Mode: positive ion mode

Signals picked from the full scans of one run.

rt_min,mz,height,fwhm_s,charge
15.45,313.237,3.5e1,5,-
15.45,760.544,3.5e1,4,-
15.45,791.592,3.4e1,4,-
15.45,368.301,3.0e1,5,-
15.46,584.488,1.2e2,16,-
15.46,490.427,1.0e2,9,-
15.46,433.346,9.9e1,24,-
15.46,565.540,8.8e1,9,-
15.46,431.334,5.8e1,6,-
15.46,630.479,5.3e1,8,-
15.46,671.572,4.6e1,4,-
15.46,655.567,4.3e1,8,-
15.46,631.471,3.5e1,5,-
15.47,586.495,1.2e2,9,-
15.47,464.406,9.9e1,14,-
15.47,561.510,9.5e1,4,-
15.47,587.500,9.3e1,4,-
15.47,408.351,7.6e1,4,-
15.47,448.370,6.4e1,12,-
15.47,429.305,6.3e1,5,-
15.47,678.239,3.6e1,4,-
15.47,217.104,3.4e1,9,-
15.47,614.500,1.6e2,5,-
15.47,503.423,9.9e1,2,-
15.47,585.498,8.8e1,4,-
15.47,380.325,6.8e1,4,-
15.47,442.431,6.2e1,11,-
15.47,349.262,5.8e1,5,-
15.47,291.254,3.4e1,6,-
15.47,674.508,3.3e1,5,-
15.47,597.617,3.0e1,7,-
15.48,466.419,1.4e2,5,-
15.48,556.456,1.2e2,6,-
15.48,557.459,9.2e1,7,-
15.48,401.281,9.0e1,14,-
15.48,603.540,8.1e1,8,-
15.48,656.570,7.8e1,9,-
15.48,589.535,7.6e1,5,-
15.48,567.555,5.9e1,9,-
15.48,494.807,5.4e1,7,-
15.48,393.315,4.7e1,8,-
15.49,620.591,1.2e2,5,-
15.49,499.393,9.6e1,9,-
15.49,469.441,7.8e1,3,-
15.49,596.605,7.1e1,3,-
15.49,411.361,7.1e1,10,-
15.49,583.484,6.6e1,6,-
15.49,444.347,4.8e1,5,-
15.49,658.621,4.7e1,11,-
15.49,458.353,4.1e1,7,-
15.49,174.960,3.8e1,17,-
15.49,405.313,3.7e1,6,-
15.49,365.287,3.5e1,8,-
15.50,575.522,9.3e1,8,-
15.50,579.538,8.8e1,5,-
15.50,527.422,8.6e1,10,-
15.50,397.339,7.1e1,12,-
15.50,448.378,7.0e1,6,-
15.50,638.631,6.3e1,5,-
15.50,500.506,5.4e1,20,-
15.50,533.353,3.9e1,6,-
15.50,795.528,3.5e1,7,-
15.50,381.320,3.2e1,7,-
15.51,563.515,1.4e2,3,-
15.51,592.568,1.1e2,23,-
15.51,543.450,1.0e2,10,-
15.51,483.455,1.0e2,10,-
15.51,591.550,7.9e1,6,-
15.51,357.252,6.8e1,8,-
15.51,429.314,5.8e1,9,-
15.51,395.331,5.0e1,11,-
15.51,642.584,4.7e1,3,-
15.51,486.488,4.3e1,6,-
15.51,489.328,4.1e1,4,-
15.52,511.488,1.3e2,26,-
15.52,558.488,1.3e2,24,-
15.52,509.478,1.2e2,7,-
15.52,525.505,1.2e2,15,-
15.52,421.345,1.1e2,31,-
15.52,419.333,9.9e1,14,-
15.52,436.371,8.6e1,16,-
15.52,457.343,8.0e1,15,-
15.52,501.410,7.5e1,3,-
15.52,271.270,6.9e1,7,-
15.52,660.626,6.4e1,6,-
15.52,462.398,6.4e1,4,-
15.52,716.541,5.7e1,16,-
15.52,471.466,5.2e1,4,-
15.52,282.280,4.9e1,5,-
15.52,458.456,4.3e1,5,-
15.52,621.425,3.9e1,6,-
15.52,663.651,3.7e1,5,-
15.52,696.632,3.6e1,5,-
15.53,495.459,1.4e2,19,-
15.53,530.451,1.2e2,9,-
15.53,571.475,1.2e2,7,-
15.53,563.522,1.2e2,4,-
15.53,602.547,1.1e2,13,-
15.53,435.358,1.1e2,15,-
15.53,489.404,1.0e2,4,-
15.53,622.616,9.1e1,9,-
15.53,441.333,7.8e1,8,-
15.53,619.580,6.3e1,4,-
15.53,513.520,5.3e1,6,-
15.53,677.651,4.6e1,16,-
15.53,472.370,3.8e1,4,-
15.53,573.486,1.2e2,5,-
15.53,571.466,1.2e2,6,-
15.53,391.289,7.8e1,7,-
15.53,589.527,7.8e1,4,-
15.53,670.573,7.5e1,12,-
15.53,595.590,5.4e1,3,-
15.53,412.373,4.8e1,10,-
15.53,353.286,4.7e1,7,-
15.53,417.316,4.3e1,5,-
15.54,533.470,1.6e2,24,-
15.54,493.443,1.3e2,37,-
15.54,542.435,1.2e2,8,-
15.54,498.393,1.2e2,9,-
15.54,608.598,9.8e1,4,-
15.54,702.532,9.5e1,20,-
15.54,502.423,8.1e1,6,-
15.54,615.488,8.1e1,4,-
15.54,513.405,7.5e1,10,-
15.54,408.351,6.1e1,5,-
15.54,145.954,6.0e1,23,-
15.54,500.408,5.5e1,8,-
15.54,664.667,5.3e1,4,-
15.54,273.163,5.0e1,14,-
15.54,354.288,5.0e1,9,-
15.54,383.320,3.9e1,6,-
15.55,544.473,1.4e2,8,-
15.55,491.427,1.2e2,6,-
15.55,447.355,1.1e2,14,-
15.55,620.600,9.9e1,3,-
15.55,568.562,7.8e1,4,-
15.55,648.630,7.6e1,12,-
15.55,377.303,4.9e1,4,-
15.55,617.474,4.6e1,4,-
15.55,481.336,4.4e1,6,-
15.56,554.550,1.2e2,4,-
15.57,614.485,1.5e2,5,-
15.57,586.506,1.4e2,6,-
15.57,503.425,1.2e2,7,-
15.57,598.513,9.6e1,4,-
15.57,632.586,9.1e1,14,-
15.57,401.285,9.1e1,3,-
15.57,634.608,8.8e1,15,-
15.57,453.785,4.7e1,13,-
15.58,466.420,1.4e2,10,-
15.58,452.400,1.2e2,19,-
15.58,622.606,1.1e2,5,-
15.58,461.373,9.1e1,15,-
15.58,702.539,8.8e1,3,-
15.58,638.623,8.1e1,4,-
15.58,482.385,6.8e1,5,-
15.58,474.387,6.6e1,13,-
15.58,678.657,4.6e1,6,-
15.58,291.250,4.5e1,14,-
15.58,341.273,4.1e1,11,-
15.58,515.418,1.1e2,18,-
15.58,588.545,1.1e2,3,-
15.58,437.367,1.0e2,14,-
15.58,335.277,8.5e1,4,-
15.58,357.258,7.5e1,10,-
15.58,528.542,5.8e1,11,-
15.58,568.460,5.4e1,6,-
15.58,697.587,4.1e1,6,-
15.59,478.425,1.2e2,10,-
15.59,575.515,1.1e2,6,-
15.59,613.523,7.7e1,6,-
15.59,379.299,7.0e1,6,-
15.59,527.525,6.3e1,11,-
15.59,245.879,5.9e1,8,-
15.59,469.344,5.1e1,7,-
15.59,394.333,4.9e1,3,-
15.59,471.473,3.5e1,4,-
15.59,102.090,3.2e1,5,-
15.60,498.491,1.6e2,44,-
15.60,484.480,1.4e2,31,-
15.60,479.419,1.2e2,4,-
15.60,606.574,1.1e2,8,-
15.60,471.356,7.2e1,3,-
15.60,349.270,6.3e1,8,-
15.60,643.535,6.2e1,5,-
15.60,354.284,5.0e1,5,-
15.60,511.378,4.9e1,3,-
15.60,514.531,3.9e1,4,-
15.61,571.478,1.0e2,4,-
15.61,439.386,9.2e1,6,-
15.61,581.566,8.2e1,4,-
15.61,415.297,6.4e1,8,-
15.61,431.322,5.4e1,4,-
15.61,408.344,5.4e1,5,-
15.61,497.376,5.3e1,6,-
15.61,704.521,4.2e1,7,-
15.61,666.569,4.1e1,6,-
15.62,529.427,1.5e2,9,-
15.62,532.476,1.5e2,5,-
15.62,527.427,1.0e2,6,-
15.62,646.613,9.4e1,7,-
15.62,488.402,7.3e1,6,-
15.62,284.905,7.3e1,7,-
15.62,366.312,7.0e1,16,-
15.62,339.264,5.7e1,4,-
15.62,429.305,5.2e1,5,-
15.63,568.571,8.6e1,3,-
15.63,628.490,7.6e1,4,-
15.63,407.334,6.7e1,9,-
15.63,581.473,5.2e1,5,-
15.63,623.621,4.8e1,4,-
15.63,444.340,4.6e1,4,-
15.63,730.551,4.1e1,3,-
15.63,471.469,4.1e1,3,-
15.63,444.453,3.1e1,8,-
15.64,445.325,1.4e2,4,-
15.64,504.443,1.2e2,10,-
15.64,438.381,1.0e2,8,-
15.64,443.331,8.9e1,23,-
15.64,541.436,7.2e1,3,-
15.64,658.620,5.9e1,3,-
15.64,664.659,5.6e1,3,-
15.64,486.494,4.6e1,6,-
15.64,432.345,4.5e1,5,-
15.64,437.374,8.8e1,6,-
15.64,746.558,7.8e1,24,1
15.64,425.373,7.6e1,4,-
15.64,379.304,7.1e1,3,-
15.64,676.663,6.7e1,4,-
15.64,485.481,5.6e1,10,-
15.64,367.305,4.5e1,6,-
15.64,383.331,4.1e1,3,-
15.64,482.827,3.6e1,8,-
15.65,658.516,1.5e2,8,-
15.65,600.504,1.4e2,9,-
15.65,517.431,1.4e2,6,-
15.65,561.501,1.3e2,11,-
15.65,515.413,1.1e2,5,-
15.65,543.442,1.0e2,3,-
15.65,469.436,9.7e1,12,-
15.65,596.603,8.0e1,4,-
15.65,357.251,7.7e1,6,-
15.65,569.457,7.3e1,5,-
15.65,499.488,5.1e1,7,-
15.65,381.318,3.2e1,4,-
15.66,616.566,1.0e2,11,-
15.66,490.418,9.0e1,5,-
15.66,630.577,8.3e1,12,-
15.66,462.396,7.2e1,6,-
15.66,621.596,7.0e1,9,-
15.66,282.276,5.2e1,22,-
15.66,373.241,4.6e1,8,-
15.66,472.365,4.2e1,5,-
15.67,526.527,1.5e2,17,1
15.67,606.584,1.4e2,12,-
15.67,512.401,1.2e2,11,-
15.67,501.404,1.2e2,20,-
15.67,473.367,9.9e1,10,-
15.67,453.397,9.5e1,5,-
15.67,642.550,9.3e1,4,-
15.67,589.545,7.8e1,4,-
15.67,380.322,6.5e1,7,-
15.67,420.341,4.6e1,23,-
15.68,465.406,1.2e2,4,-
15.68,585.493,9.5e1,4,-
15.68,683.522,5.6e1,4,-
15.68,460.365,5.5e1,12,-
15.68,485.490,4.7e1,9,-
15.69,497.471,1.2e2,4,-
15.69,384.342,6.6e1,12,-
15.69,611.503,6.5e1,4,-
15.69,142.989,4.6e1,7,-
15.69,444.446,4.0e1,8,-
15.69,338.337,1.5e2,16,1
15.69,547.487,1.5e2,31,-
15.69,602.549,1.2e2,9,-
15.69,479.425,1.2e2,23,-
15.69,577.532,1.2e2,15,-
15.69,634.608,1.1e2,2,-
15.69,656.556,9.7e1,9,-
15.69,513.408,9.4e1,6,-
15.69,407.328,8.1e1,26,-
15.69,640.551,7.7e1,9,-
15.69,637.638,5.3e1,6,-
15.69,674.646,5.0e1,3,-
15.69,744.565,4.5e1,8,-
15.69,528.546,4.4e1,5,-
15.69,336.297,4.0e1,7,-
15.69,432.336,3.9e1,5,-
15.69,381.325,3.4e1,6,-
15.70,616.570,8.8e1,6,-
15.70,408.351,7.2e1,4,-
15.70,365.278,6.9e1,7,-
15.70,555.559,6.8e1,14,-
15.70,581.457,5.6e1,7,-
15.70,291.246,4.7e1,3,-
15.70,569.564,4.1e1,4,-
15.71,449.374,1.1e2,19,-
15.71,591.542,1.1e2,4,-
15.71,497.479,1.1e2,3,-
15.71,553.537,1.1e2,10,-
15.71,490.426,1.1e2,5,-
15.71,415.301,5.7e1,5,-
15.71,533.358,5.3e1,4,-
15.71,402.292,3.7e1,7,-
15.72,465.398,1.4e2,14,-
15.72,586.521,1.2e2,8,-
15.72,442.426,6.1e1,4,-
15.72,500.502,6.0e1,4,-
15.72,485.480,5.1e1,4,-
15.72,339.260,4.4e1,3,-
15.72,760.588,3.8e1,4,-
15.73,475.393,1.4e2,28,-
15.73,583.484,8.5e1,9,-
15.73,513.510,7.8e1,15,-
15.73,426.394,5.8e1,5,-
15.73,429.315,5.6e1,5,-
15.73,142.993,5.1e1,6,-
15.73,645.506,4.9e1,5,-
15.73,658.619,4.8e1,4,-
15.73,497.369,4.5e1,3,-
15.73,663.648,4.5e1,3,-
15.73,453.777,3.6e1,9,-
15.74,462.381,8.3e1,6,-
15.74,542.561,5.4e1,13,-
15.74,341.273,5.3e1,4,-
15.74,392.305,3.5e1,5,-
15.75,592.564,1.6e2,13,-
15.75,539.526,1.3e2,3,-
15.75,600.535,1.1e2,4,-
15.75,684.582,9.9e1,12,-
15.75,626.556,8.6e1,5,-
15.75,650.633,8.3e1,4,-
15.75,499.500,6.1e1,17,-
15.75,644.482,5.9e1,8,-
15.75,354.288,5.1e1,5,-
15.75,611.620,4.8e1,4,-
15.75,458.467,3.9e1,3,-
15.75,672.651,3.9e1,4,-
15.75,337.253,3.0e1,3,-
15.75,559.484,1.3e2,21,-
15.75,648.624,9.8e1,9,-
15.75,533.362,5.9e1,5,-
15.76,533.468,1.6e2,4,-
15.76,594.585,1.4e2,9,-
15.76,468.444,1.3e2,5,-
15.76,596.598,1.0e2,8,-
15.76,429.310,5.8e1,4,-
15.76,291.251,5.5e1,6,-
15.76,245.877,4.3e1,13,-
15.76,398.361,4.1e1,6,-
15.77,622.605,1.4e2,3,-
15.77,598.508,1.2e2,4,-
15.77,515.412,1.1e2,4,-
15.77,630.581,8.9e1,4,-
15.77,422.357,8.8e1,46,-
15.77,625.519,7.5e1,5,-
15.77,712.622,6.1e1,10,-
15.77,664.667,5.2e1,5,-
15.77,678.253,4.2e1,11,-
15.77,472.478,3.8e1,7,-
15.78,489.401,1.6e2,18,-
15.78,636.615,1.4e2,6,-
15.78,517.435,1.4e2,7,-
15.78,544.471,1.4e2,19,-
15.78,542.440,1.3e2,15,-
15.78,481.439,1.3e2,32,-
15.78,512.409,1.2e2,10,-
15.78,411.356,1.1e2,18,-
15.78,624.631,9.1e1,14,1
15.78,377.296,9.0e1,12,-
15.78,644.586,7.7e1,4,-
15.78,455.330,6.0e1,7,-
15.78,528.536,5.9e1,12,-
15.78,704.692,4.7e1,6,-
15.78,621.431,4.7e1,6,-
15.78,556.574,4.3e1,3,-
15.78,675.657,3.9e1,6,-
15.79,573.485,1.6e2,3,-
15.79,579.538,1.6e2,5,-
15.79,554.552,1.5e2,15,-
15.79,503.423,1.3e2,4,-
15.79,419.331,1.1e2,3,-
15.79,587.511,1.1e2,7,-
15.79,582.585,1.0e2,8,-
15.79,455.415,8.8e1,7,-
15.79,593.575,7.9e1,7,-
15.79,284.908,7.0e1,8,-
15.79,327.258,5.3e1,8,-
15.79,660.484,5.1e1,8,-
15.79,405.317,4.9e1,3,-
15.79,395.331,4.8e1,8,-
15.79,788.598,4.1e1,7,-
15.80,565.537,1.4e2,12,-
15.80,497.469,1.4e2,15,-
15.80,567.553,1.1e2,6,-
15.80,627.545,8.8e1,4,-
15.80,607.586,6.8e1,3,-
15.80,644.599,6.7e1,7,-
15.80,554.452,6.4e1,4,-
